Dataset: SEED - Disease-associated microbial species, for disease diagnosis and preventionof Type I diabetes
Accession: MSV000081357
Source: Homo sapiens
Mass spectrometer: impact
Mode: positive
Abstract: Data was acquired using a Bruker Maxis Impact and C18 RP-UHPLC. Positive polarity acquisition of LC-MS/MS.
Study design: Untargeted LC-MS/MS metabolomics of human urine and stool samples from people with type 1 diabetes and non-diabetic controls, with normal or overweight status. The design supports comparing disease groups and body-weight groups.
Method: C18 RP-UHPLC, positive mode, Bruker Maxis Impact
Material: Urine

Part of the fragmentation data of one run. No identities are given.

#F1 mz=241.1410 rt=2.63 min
{"mz_array": [74.932,76.928,81.034,95.059,97.026,98.976,105.033,109.028,109.071,110.975,111.031,116.985,123.083,125.070,126.055,128.987,146.949,146.997,151.122,152.070,152.131,165.007,165.139,179.155,181.134,189.041,194.115,195.150,199.065,201.006,207.149,215.023,217.074,225.044,225.159,241.141],
 "intensity_array": [206,125,191,120,88,411,311,135,95,1000,95,220,104,161,659,905,151,723,239,92,253,231,283,167,119,118,146,186,183,97,167,97,306,119,194,857]}

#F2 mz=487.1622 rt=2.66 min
{"mz_array": [209.078,210.081,219.014,241.139,267.119,301.073,302.075,303.068],
 "intensity_array": [410,42,25,30,24,1000,161,45]}

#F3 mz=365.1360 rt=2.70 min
{"mz_array": [86.094,105.033,107.082,120.081,136.077,137.095,149.098,151.082,202.123,206.079,206.118,215.065,217.065,220.134,221.136,233.065,243.096,261.063,285.099,347.169,348.169,349.174,363.154,363.201,363.238,365.136],
 "intensity_array": [49,50,41,208,188,41,55,59,82,42,49,45,53,112,65,60,84,50,55,228,55,72,74,85,76,1000]}

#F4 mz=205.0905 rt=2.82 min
{"mz_array": [77.039,84.959,91.055,100.991,105.034,107.049,113.035,116.991,119.002,121.065,122.039,124.991,126.045,133.016,135.051,137.013,139.052,143.000,145.017,146.018,148.057,152.060,156.975,161.011,161.065,163.028,164.033,174.983,178.995,181.037,181.063,183.078,184.969,187.009,189.044,205.089],
 "intensity_array": [56,147,53,441,78,128,71,70,445,66,60,56,313,62,92,205,311,134,576,51,233,60,65,119,574,1000,56,221,51,502,85,274,62,182,303,129]}

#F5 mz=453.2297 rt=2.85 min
{"mz_array": [149.060,181.046,223.028,231.055,233.072,241.036,249.066,251.083,259.088,265.139,267.155,277.095,287.016,305.096,321.069,365.148,391.192,399.048,400.048,409.173,427.030,435.219,436.223,437.227,451.214,453.231],
 "intensity_array": [32,16,20,22,29,14,17,14,24,14,19,15,26,19,19,19,19,61,18,38,18,700,147,25,213,1000]}

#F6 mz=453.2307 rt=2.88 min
{"mz_array": [107.050,111.045,149.060,167.074,181.050,197.014,223.027,225.109,233.068,239.129,241.037,241.144,243.092,251.125,259.087,265.104,267.154,283.150,285.072,287.016,321.071,337.104,389.207,391.190,399.050,400.046,417.059,427.039,435.068,435.219,436.221,437.223,450.229,451.161,451.214,453.230],
 "intensity_array": [22,14,45,16,20,14,40,21,17,18,21,21,15,31,30,14,21,19,18,23,31,14,17,29,114,24,15,19,14,633,119,30,19,28,453,1000]}

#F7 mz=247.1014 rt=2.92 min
{"mz_array": [98.975,100.992,110.975,113.036,117.038,119.001,122.041,126.044,135.049,137.012,139.052,144.044,145.017,147.051,148.057,152.060,153.048,161.013,161.065,163.027,166.055,179.020,181.038,181.062,189.044,190.069,203.075,205.033,207.053,212.080,223.027,225.067,225.088,233.070,241.039,247.101],
 "intensity_array": [129,287,134,217,147,359,124,643,125,246,504,101,551,143,142,135,133,116,105,1000,128,108,760,164,410,218,225,145,993,152,223,197,379,229,165,174]}

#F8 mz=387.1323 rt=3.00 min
{"mz_array": [171.033,175.028,193.039,195.033,213.043,214.046,231.054,232.056,249.064,250.067,385.221,387.132],
 "intensity_array": [24,32,40,106,449,37,1000,89,766,57,34,36]}

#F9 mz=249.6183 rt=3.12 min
{"mz_array": [100.991,115.054,119.001,126.044,128.062,129.070,131.085,137.012,139.053,141.070,142.078,144.055,145.017,145.064,157.065,158.074,159.080,161.064,163.027,170.072,179.003,181.038,183.078,187.074,189.045,197.013,203.069,204.078,205.089,207.054,215.021,225.064,227.105,233.068,233.164,234.952],
 "intensity_array": [293,174,328,202,301,490,220,184,285,320,157,222,412,168,361,158,337,703,821,219,218,594,293,273,541,222,265,315,351,1000,276,180,534,521,198,152]}

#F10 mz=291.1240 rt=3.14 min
{"mz_array": [100.990,119.001,126.044,135.048,137.012,138.045,139.052,145.017,147.049,148.057,152.060,160.057,161.065,163.028,166.058,174.074,179.003,181.038,182.069,183.077,188.070,189.042,197.012,203.075,205.038,207.053,215.022,225.066,225.088,233.069,238.094,247.101,251.080,269.114,277.095,291.127],
 "intensity_array": [99,60,185,59,65,39,307,141,84,172,101,104,598,310,129,99,53,226,47,105,102,187,101,114,43,462,141,109,205,260,66,251,371,587,293,1000]}

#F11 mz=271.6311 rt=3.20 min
{"mz_array": [91.054,100.991,119.001,126.044,135.048,137.011,139.051,145.017,148.057,152.059,161.012,161.065,163.027,164.999,174.072,181.038,183.077,189.043,193.065,196.085,205.037,205.091,207.053,208.057,218.099,221.069,225.065,227.104,231.052,233.069,234.073,240.111,249.116,251.080,252.084,259.084],
 "intensity_array": [63,182,192,95,38,107,248,337,125,75,53,581,756,41,200,446,318,418,43,203,54,262,1000,101,75,36,223,310,37,692,76,39,610,826,101,58]}

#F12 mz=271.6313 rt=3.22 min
{"mz_array": [91.054,100.991,119.001,126.042,135.047,137.012,137.059,139.051,143.001,145.017,148.057,149.057,161.064,163.027,164.998,174.071,181.038,183.077,187.027,189.042,196.087,205.091,207.053,208.056,211.030,218.100,225.062,227.103,233.068,234.073,247.085,249.118,251.080,252.086,259.083,269.171],
 "intensity_array": [188,141,198,138,89,127,65,213,78,384,148,72,528,730,128,212,476,290,92,368,143,233,1000,82,82,100,228,263,567,68,63,534,954,70,63,67]}

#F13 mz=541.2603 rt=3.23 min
{"mz_array": [337.104,481.259,539.266,541.263],
 "intensity_array": [25,84,1000,258]}

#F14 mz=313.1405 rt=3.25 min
{"mz_array": [100.991,105.033,119.001,126.044,139.051,145.017,147.049,148.057,149.059,152.060,160.057,161.065,163.027,166.057,174.072,181.038,182.070,183.078,188.070,189.043,203.075,207.053,225.064,225.088,229.038,233.068,238.096,247.100,251.079,260.108,269.114,277.095,291.128,293.186,311.195,313.140],
 "intensity_array": [47,126,46,87,244,107,50,115,309,64,149,445,244,88,102,172,61,133,66,185,80,446,76,101,64,243,98,106,369,78,224,249,494,78,94,1000]}

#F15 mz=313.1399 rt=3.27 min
{"mz_array": [69.035,105.033,119.001,126.044,139.051,145.016,147.048,148.056,149.059,152.059,160.057,161.064,163.027,166.057,174.072,181.038,182.070,183.078,188.070,189.043,203.075,207.053,216.083,225.063,225.087,233.069,238.096,247.101,251.080,260.108,269.114,277.095,291.128,293.186,311.196,313.140],
 "intensity_array": [46,177,70,128,319,130,58,169,436,103,200,498,302,97,88,215,70,96,81,208,101,500,85,109,117,314,104,130,385,89,257,303,586,188,141,1000]}

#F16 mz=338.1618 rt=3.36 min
{"mz_array": [99.044,111.045,126.043,139.052,145.015,148.056,160.057,161.064,163.026,174.071,181.037,182.042,182.069,183.078,189.042,193.066,207.053,208.054,225.063,233.069,251.079,252.082,260.110,265.155,277.094,278.098,291.129,305.153,313.145,314.141,321.122,331.173,335.154,335.655,336.155,338.163],
 "intensity_array": [85,66,85,175,112,89,131,383,243,73,194,76,102,116,113,81,362,71,81,187,351,107,98,60,205,115,65,68,71,86,106,75,149,1000,277,212]}

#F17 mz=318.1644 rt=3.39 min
{"mz_array": [105.034,106.036,119.001,129.053,139.052,145.017,149.059,150.062,150.092,161.065,163.028,174.072,181.042,183.077,189.042,190.044,193.063,196.088,207.053,208.057,218.097,225.063,233.069,234.072,245.070,251.079,252.082,252.193,270.205,277.094,278.100,293.142,294.147,315.155,315.657,316.158],
 "intensity_array": [162,85,84,88,81,159,229,268,82,222,434,133,315,162,234,81,99,139,759,171,119,184,448,165,107,755,264,271,261,377,204,95,143,163,1000,355]}

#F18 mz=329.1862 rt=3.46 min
{"mz_array": [89.060,105.032,121.063,125.059,131.065,133.085,137.038,144.073,146.059,149.058,163.111,165.060,166.085,167.069,177.110,188.072,188.098,191.076,193.067,203.057,209.116,217.091,219.078,221.130,229.073,237.091,247.086,261.117,263.074,263.107,281.185,287.145,305.144,309.219,327.223,329.185],
 "intensity_array": [1000,198,104,135,132,697,91,268,190,504,96,104,120,86,457,104,84,154,260,99,85,127,163,100,178,94,212,97,113,92,91,97,104,95,138,135]}

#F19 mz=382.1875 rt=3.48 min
{"mz_array": [89.060,99.044,133.085,139.051,161.064,163.027,181.038,182.070,183.078,189.043,204.082,207.052,233.069,245.069,251.079,252.083,260.109,261.129,263.078,277.095,303.141,305.156,321.121,331.171,347.167,349.181,357.167,357.668,358.169,375.197,379.179,379.681,380.181,380.685,382.188],
 "intensity_array": [80,77,50,33,64,50,32,27,46,56,28,86,88,73,111,27,32,49,58,94,85,87,40,68,110,91,54,94,31,90,157,398,128,30,1000]}

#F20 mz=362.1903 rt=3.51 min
{"mz_array": [89.060,99.045,105.034,133.064,133.085,144.076,161.065,163.028,163.075,174.074,177.055,177.110,181.037,183.076,189.043,196.085,207.053,218.098,225.065,233.069,234.073,245.071,251.080,252.083,263.080,277.094,278.099,321.120,337.168,337.670,338.171,359.181,359.684,360.184,362.190],
 "intensity_array": [275,43,60,79,170,47,80,65,49,55,75,93,41,43,84,48,168,53,34,127,40,54,231,62,46,153,49,76,49,151,46,200,546,198,1000]}

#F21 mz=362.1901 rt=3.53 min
{"mz_array": [89.060,105.033,133.067,133.085,144.078,161.067,163.028,163.074,174.072,177.110,181.039,189.042,193.065,196.084,206.116,207.053,225.062,227.060,233.070,245.068,251.079,252.082,253.081,263.080,277.096,278.099,321.125,337.167,337.669,338.169,342.171,359.184,359.683,360.183,360.687,362.191],
 "intensity_array": [231,153,48,161,46,58,109,139,67,69,87,93,43,82,59,199,53,77,140,169,260,65,43,149,175,53,68,77,110,46,65,123,573,208,59,1000]}

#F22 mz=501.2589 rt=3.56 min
{"mz_array": [89.060,107.049,133.085,158.996,173.078,185.047,207.053,217.103,233.069,251.079,261.129,268.096,277.094,291.088,305.156,321.121,349.182,355.120,393.207,437.234,454.224,476.237,476.739,477.235,498.250,498.752,499.253,499.754,501.259],
 "intensity_array": [55,75,44,21,29,22,36,49,31,51,42,71,53,21,48,23,63,21,67,38,28,126,67,41,1000,707,300,74,898]}

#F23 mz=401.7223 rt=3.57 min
{"mz_array": [87.045,89.060,99.044,107.048,111.044,133.086,161.064,163.028,177.111,183.079,204.082,207.053,226.094,233.069,251.079,260.110,261.132,263.082,277.093,282.119,303.140,304.137,305.156,321.123,331.169,347.168,349.183,357.166,375.196,379.181,379.687,391.193,393.206],
 "intensity_array": [337,955,742,418,366,773,521,311,393,510,307,572,280,560,942,547,352,317,780,316,555,314,497,433,386,519,736,337,521,1000,372,868,491]}

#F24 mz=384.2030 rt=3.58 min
{"mz_array": [89.060,107.048,133.063,133.086,144.077,161.063,163.028,174.073,177.006,177.111,181.038,189.043,191.069,196.085,205.092,207.053,218.097,221.135,225.043,231.089,233.069,240.113,251.078,258.135,259.137,277.095,278.097,321.121,359.179,359.685,360.184,381.196,381.697,382.196,382.698,384.203],
 "intensity_array": [170,56,28,126,26,24,35,18,18,75,19,18,38,35,20,47,27,19,20,19,56,25,86,203,34,67,18,25,28,45,22,105,254,101,19,1000]}

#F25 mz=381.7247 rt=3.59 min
{"mz_array": [89.059,98.976,107.049,133.086,158.995,161.064,163.027,174.072,177.006,177.111,181.039,183.078,189.042,196.086,207.053,218.098,221.136,225.041,227.104,233.069,240.112,251.079,257.129,258.135,259.139,262.124,268.096,277.095,291.088,309.101,321.122,337.168,359.182,359.684,365.147,379.177],
 "intensity_array": [794,102,572,719,221,175,184,114,198,302,132,114,179,276,457,256,105,141,110,470,235,706,112,1000,149,201,130,634,161,97,253,94,581,173,184,106]}

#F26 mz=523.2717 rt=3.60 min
{"mz_array": [89.060,133.086,173.078,207.053,217.104,233.069,251.079,261.129,277.094,305.155,349.182,393.208,437.234,498.250,498.752,499.253,520.263,520.765,521.266,521.766,523.272],
 "intensity_array": [49,43,18,19,28,18,27,36,33,37,44,47,30,91,49,20,891,553,229,58,1000]}

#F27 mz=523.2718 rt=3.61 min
{"mz_array": [89.060,133.086,207.053,217.104,233.069,251.079,261.129,277.095,305.155,321.120,349.182,393.209,437.234,476.237,481.261,498.250,498.751,499.252,520.263,520.765,521.265,521.767,523.272],
 "intensity_array": [57,45,25,35,25,36,40,37,40,21,48,54,42,21,18,94,49,19,877,561,244,62,1000]}

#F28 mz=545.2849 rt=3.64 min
{"mz_array": [89.060,133.086,217.103,251.079,261.129,277.095,305.155,349.181,393.208,437.234,520.263,520.765,521.262,542.276,542.778,543.279,543.779,545.284],
 "intensity_array": [49,49,26,23,31,25,31,36,41,32,85,43,24,878,539,220,64,1000]}

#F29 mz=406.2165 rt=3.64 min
{"mz_array": [89.060,133.086,144.077,161.065,163.027,174.072,177.112,181.038,183.078,189.043,196.085,207.052,218.098,221.137,225.146,233.069,240.111,249.116,251.080,277.094,303.109,321.120,365.144,381.196,381.695,403.208,403.709,404.208,404.708,406.216],
 "intensity_array": [137,126,39,20,36,28,76,15,16,29,25,70,26,15,34,60,32,13,101,87,16,27,22,44,42,182,252,89,26,1000]}

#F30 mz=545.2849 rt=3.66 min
{"mz_array": [87.044,89.060,111.044,133.085,177.112,217.103,233.073,251.079,261.130,277.095,305.156,321.121,337.103,349.181,393.208,437.234,481.260,520.263,520.765,521.261,542.275,542.777,543.279,543.780,545.284],
 "intensity_array": [21,74,21,74,20,36,34,31,44,36,43,23,119,53,64,58,26,87,47,27,987,600,250,68,1000]}

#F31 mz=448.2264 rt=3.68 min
{"mz_array": [89.060,99.043,105.033,133.085,149.059,150.062,207.053,215.022,230.070,233.077,234.081,235.083,236.089,251.079,257.068,267.052,275.077,277.096,285.064,303.141,305.155,331.172,347.165,349.181,375.197,391.194,393.208,419.225,423.205,435.219,437.235,445.218,445.720,446.220,446.722,448.227],
 "intensity_array": [60,41,107,50,477,82,40,28,25,216,179,182,23,47,35,23,47,35,26,36,34,32,42,55,32,62,52,41,40,65,51,336,206,67,27,1000]}

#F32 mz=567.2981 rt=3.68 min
{"mz_array": [89.060,133.086,217.104,261.130,277.095,305.156,349.182,393.208,437.234,481.260,542.276,542.777,564.289,564.791,565.291,565.792,567.297],
 "intensity_array": [51,55,31,34,22,34,39,48,39,20,66,38,998,604,272,70,1000]}

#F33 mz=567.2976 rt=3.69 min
{"mz_array": [89.060,133.085,217.104,261.130,277.095,305.156,349.182,393.207,437.234,481.260,542.275,542.777,564.289,564.791,565.291,565.792,567.297],
 "intensity_array": [55,53,27,34,21,36,42,54,47,23,72,37,940,556,248,67,1000]}

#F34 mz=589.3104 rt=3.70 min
{"mz_array": [89.060,133.085,155.069,177.112,217.103,261.130,305.156,349.182,393.207,395.147,437.234,481.260,564.288,564.791,586.302,586.803,587.305,587.806,589.311],
 "intensity_array": [64,76,17,22,28,37,43,44,53,18,55,32,51,27,851,490,223,61,1000]}

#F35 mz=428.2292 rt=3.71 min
{"mz_array": [89.060,105.033,133.086,136.062,144.077,149.059,177.110,181.037,196.087,197.011,207.053,215.022,217.080,218.098,221.140,230.068,232.071,233.075,240.111,251.078,262.125,267.053,277.096,285.064,303.130,321.123,335.233,365.147,403.209,403.713,409.269,425.221,425.720,426.219,426.722,428.229],
 "intensity_array": [124,117,132,34,46,25,72,27,40,29,51,38,30,58,27,64,43,93,38,75,24,45,77,48,57,27,58,26,42,24,34,362,259,129,23,1000]}

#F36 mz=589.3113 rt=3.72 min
{"mz_array": [89.060,133.085,177.111,217.104,261.130,305.156,349.182,393.208,437.233,481.260,564.289,564.792,565.286,586.302,586.804,587.305,587.806,589.311],
 "intensity_array": [52,61,18,26,31,33,34,42,39,22,53,29,21,869,513,224,67,1000]}

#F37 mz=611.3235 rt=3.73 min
{"mz_array": [89.060,133.086,177.111,217.104,261.130,305.156,349.181,393.208,437.233,481.260,525.286,586.302,586.803,608.315,608.817,609.318,609.819,611.324],
 "intensity_array": [54,65,19,21,34,37,40,53,56,38,19,32,18,619,360,178,59,1000]}

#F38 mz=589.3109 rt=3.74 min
{"mz_array": [89.060,133.085,177.111,217.103,261.130,305.156,349.182,393.208,437.234,481.260,525.285,564.289,564.790,565.287,586.302,586.804,587.305,587.806,589.311],
 "intensity_array": [51,54,14,23,28,31,40,48,51,37,15,45,22,16,656,387,165,51,1000]}

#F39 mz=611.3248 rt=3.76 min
{"mz_array": [89.060,133.085,177.111,217.104,261.130,305.155,349.182,393.208,437.234,481.260,586.302,586.803,608.315,608.817,609.318,609.819,611.324],
 "intensity_array": [38,51,15,18,25,24,28,37,38,27,28,17,622,374,181,53,1000]}

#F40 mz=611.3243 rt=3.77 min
{"mz_array": [89.060,133.086,177.112,217.104,261.130,305.156,349.183,393.208,437.234,481.260,525.286,586.302,586.805,608.315,608.817,609.318,609.820,611.324],
 "intensity_array": [43,45,13,19,27,30,32,40,46,33,15,36,21,620,368,171,51,1000]}
